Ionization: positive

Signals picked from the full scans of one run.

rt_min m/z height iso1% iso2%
14.18 101.511 1.2e1 - -
14.18 183.960 6.1e0 - -
14.19 165.993 2.4e1 - -
14.19 256.916 1.4e1 - -
14.19 103.957 4.1e0 - -
14.20 270.100 1.8e1 - -
14.20 101.015 1.1e1 - -
14.20 480.454 8.1e0 - -
14.20 588.546 5.1e0 - -
14.21 100.013 2.0e1 - -
14.21 364.360 3.0e0 - -
14.22 614.480 9.6e0 - -
14.22 285.922 8.1e0 - -
14.22 188.982 5.1e0 - -
14.22 539.198 2.2e1 - -
14.22 505.254 1.5e1 - -
14.22 137.966 1.3e1 - -
14.22 440.435 7.1e0 - -
14.22 124.965 5.1e0 - -
14.22 703.541 3.0e0 - -
14.23 110.527 5.1e0 - -
14.24 241.885 2.3e1 - -
14.24 101.507 1.5e1 - -
14.24 313.906 9.1e0 - -
14.25 128.952 1.1e1 - -
14.25 125.971 8.1e0 - -
14.26 113.020 2.8e1 - -
14.26 101.070 2.1e1 - -
14.26 492.452 4.1e0 - -
14.27 270.104 1.9e1 - -
14.27 113.965 1.8e1 - -
14.27 570.454 1.4e1 - -
14.28 102.128 1.1e1 - -
14.28 614.496 9.1e0 - -
14.29 125.975 9.9e0 - -
14.29 927.259 3.0e0 - -
14.30 138.981 1.4e1 - -
14.30 103.961 6.1e0 - -
14.30 492.452 4.1e0 - -
14.31 562.527 4.1e0 - -
14.33 505.259 2.5e1 - -
14.33 256.921 1.7e1 - -
14.33 114.016 1.2e1 - -
14.33 183.958 8.1e0 - -
14.33 146.984 8.1e0 - -
14.33 715.203 5.1e0 - -
14.33 137.972 1.5e1 - -
14.34 467.315 4.3e0 - -
14.36 185.988 9.1e0 - -
14.36 153.953 4.1e0 - -
14.37 313.278 2.5e1 - -
14.37 311.262 2.1e1 - -
14.37 443.353 1.4e1 - -
14.38 102.131 1.1e1 - -
14.38 377.329 9.1e0 - -
14.38 101.962 5.1e0 - -
14.39 526.438 1.1e1 - -
14.39 153.966 1.0e1 - -
14.40 101.512 1.1e1 - -
14.40 183.968 1.0e1 - -
14.40 102.513 6.1e0 - -
14.40 160.977 4.1e0 - -
14.41 113.970 1.8e1 - -
14.41 256.926 1.4e1 - -
14.41 314.918 4.2e0 - -
14.42 241.889 2.7e1 - -
14.43 138.982 1.3e1 - -
14.43 644.619 8.1e0 - -
14.44 576.541 8.1e0 - -
14.44 188.982 8.1e0 - -
14.44 560.529 3.0e0 - -
14.44 542.203 3.0e0 - -
14.44 114.016 1.1e1 - -
14.45 313.286 2.5e1 - -
14.47 241.894 2.7e1 - -
14.47 115.970 2.4e1 - -
14.48 165.991 1.9e1 - -
14.48 311.264 1.7e1 - -
14.48 554.463 4.1e0 - -
14.49 539.197 1.8e1 - -
14.49 100.963 8.1e0 - -
14.49 485.287 5.1e0 - -
14.49 494.470 9.1e0 - -
14.49 443.334 8.1e0 - -
14.49 614.478 7.1e0 - -
14.49 180.966 6.1e0 - -
14.50 245.881 2.6e1 - -
14.50 158.971 1.7e1 - -
14.51 137.967 1.0e1 - -
14.51 536.525 1.0e1 - -
14.51 454.435 9.1e0 - -
14.51 101.510 9.1e0 - -
14.52 313.270 3.1e1 - -
14.52 113.969 1.0e1 - -
14.52 746.546 4.1e0 - -
14.52 602.581 4.1e0 - -
14.53 110.979 6.1e0 - -
14.54 117.965 1.0e1 - -
14.54 125.974 8.1e0 - -
14.54 124.959 4.1e0 - -
